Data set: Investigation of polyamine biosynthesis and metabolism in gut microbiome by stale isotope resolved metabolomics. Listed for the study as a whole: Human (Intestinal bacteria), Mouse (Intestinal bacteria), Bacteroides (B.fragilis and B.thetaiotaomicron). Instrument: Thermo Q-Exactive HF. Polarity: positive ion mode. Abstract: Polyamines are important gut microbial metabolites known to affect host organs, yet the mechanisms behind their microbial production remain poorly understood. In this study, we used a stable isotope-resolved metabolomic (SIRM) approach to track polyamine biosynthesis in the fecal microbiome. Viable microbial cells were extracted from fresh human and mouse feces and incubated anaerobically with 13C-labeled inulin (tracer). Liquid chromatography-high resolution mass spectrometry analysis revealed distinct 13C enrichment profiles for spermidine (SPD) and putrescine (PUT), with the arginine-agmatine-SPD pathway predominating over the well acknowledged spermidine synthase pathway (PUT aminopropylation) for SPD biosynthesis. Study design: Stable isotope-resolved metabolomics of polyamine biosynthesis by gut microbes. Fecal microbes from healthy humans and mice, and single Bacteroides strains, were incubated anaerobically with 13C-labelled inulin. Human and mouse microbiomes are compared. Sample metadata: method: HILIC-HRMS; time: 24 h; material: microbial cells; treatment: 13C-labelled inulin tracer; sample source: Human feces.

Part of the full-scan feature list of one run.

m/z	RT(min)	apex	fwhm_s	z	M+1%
295.1651	2.14	1.2e6	6	1	17
237.1232	2.14	1.2e6	6	1	14
175.1077	2.14	1.2e6	10	1	12
318.2022	2.14	1.2e6	5	1	15
290.1710	2.14	1.2e6	6	1	13
205.1183	2.14	1.1e6	6	1	10
262.1945	2.14	1.1e6	10	-	-
247.1287	2.14	1.1e6	7	1	13
279.1337	2.14	1.0e6	11	1	15
221.0954	2.14	9.9e5	6	1	17
227.1025	2.14	9.8e5	6	-	-
343.1974	2.14	9.7e5	5	-	-
317.1819	2.14	9.3e5	5	-	-
360.1928	2.14	8.8e5	6	1	22
263.1978	2.14	8.5e5	10	-	-
304.1868	2.14	8.3e5	7	-	-
208.0638	2.14	8.2e5	7	1	22
243.1338	2.14	7.9e5	6	-	-
455.2132	2.14	7.9e5	5	1	17
244.1291	2.14	7.7e5	11	-	-
366.2021	2.14	7.6e5	5	-	-
176.0740	2.14	7.5e5	4	-	-
281.1494	2.14	7.5e5	6	-	-
312.1916	2.14	7.4e5	5	1	16
491.2500	2.14	7.1e5	7	1	29
389.2393	2.14	6.9e5	5	-	-
344.1815	2.14	6.7e5	7	-	-
320.1814	2.14	6.7e5	5	-	-
359.2649	2.14	6.5e5	7	1	20
162.0583	2.14	6.4e5	10	-	-
428.2500	2.14	6.2e5	6	-	-
247.1111	2.14	6.1e5	5	-	-
272.1603	2.14	6.0e5	5	-	-
201.0870	2.14	5.9e5	11	-	-
331.2337	2.14	5.9e5	10	-	-
232.1291	2.14	5.8e5	7	-	-
276.1553	2.14	5.7e5	6	-	-
475.2222	2.14	5.6e5	6	-	-
217.1182	2.14	5.5e5	10	-	-
373.2808	2.14	5.4e5	5	-	-
120.0810	2.14	5.4e5	7	-	-
218.1135	2.14	5.3e5	11	-	-
318.1659	2.14	5.0e5	7	-	-
297.1266	2.14	4.9e5	5	-	-
222.1439	2.14	4.9e5	5	-	-
276.1264	2.14	4.8e5	5	-	-
264.2012	2.14	4.8e5	10	-	-
239.1486	2.14	4.7e5	4	-	-
337.6788	2.14	4.5e5	5	2	33
375.1884	2.14	4.3e5	6	-	-
265.2045	2.14	4.3e5	10	-	-
389.2030	2.14	4.3e5	5	-	-
195.1228	2.14	4.2e5	5	-	-
227.1137	2.14	4.1e5	10	-	-
374.6885	2.14	4.0e5	7	-	-
190.1074	2.14	4.0e5	11	-	-
576.3022	2.14	3.9e5	8	2	83
496.2759	2.14	3.9e5	7	-	-
361.2078	2.14	3.8e5	6	-	-
320.1639	2.14	3.7e5	6	-	-
230.1134	2.14	3.6e5	16	-	-
236.1596	2.14	3.4e5	5	-	-
525.3394	2.14	3.4e5	7	-	-
333.1765	2.14	3.4e5	7	-	-
352.1867	2.14	3.3e5	6	-	-
251.1060	2.14	3.3e5	6	-	-
318.1806	2.14	3.2e5	8	-	-
146.0722	2.14	3.1e5	6	-	-
237.0903	2.14	3.0e5	6	-	-
143.1179	2.14	3.0e5	4	-	-
329.1817	2.14	3.0e5	4	-	-
220.1178	2.14	2.8e5	6	-	-
263.1733	2.14	2.8e5	6	-	-
348.1764	2.14	2.7e5	7	-	-
361.1716	2.14	2.7e5	7	-	-
555.2448	2.14	2.7e5	6	-	-
330.1657	2.14	2.6e5	6	-	-
319.1610	2.14	2.6e5	7	-	-
568.8370	2.14	2.6e5	5	2	63
350.1739	2.14	2.6e5	6	-	-
356.1924	2.14	2.6e5	5	-	-
345.2491	2.14	2.6e5	10	-	-
378.2022	2.14	2.4e5	7	-	-
449.2067	2.14	2.4e5	5	-	-
236.1870	2.14	2.4e5	5	-	-
405.1979	2.14	2.3e5	5	-	-
460.2766	2.14	2.3e5	6	-	-
400.2188	2.14	2.3e5	4	-	-
371.2285	2.14	2.3e5	8	-	-
398.2229	2.14	2.2e5	5	-	-
391.2000	2.14	2.2e5	5	-	-
641.8211	2.14	2.2e5	8	2	66
382.1969	2.14	2.2e5	6	-	-
172.0426	2.14	2.2e5	5	-	-
474.2552	2.14	2.2e5	4	-	-
462.2381	2.14	2.1e5	4	-	-
329.1495	2.14	2.1e5	11	-	-
277.1303	2.14	2.0e5	7	-	-
374.2288	2.14	2.0e5	5	-	-
456.2817	2.14	2.0e5	6	-	-
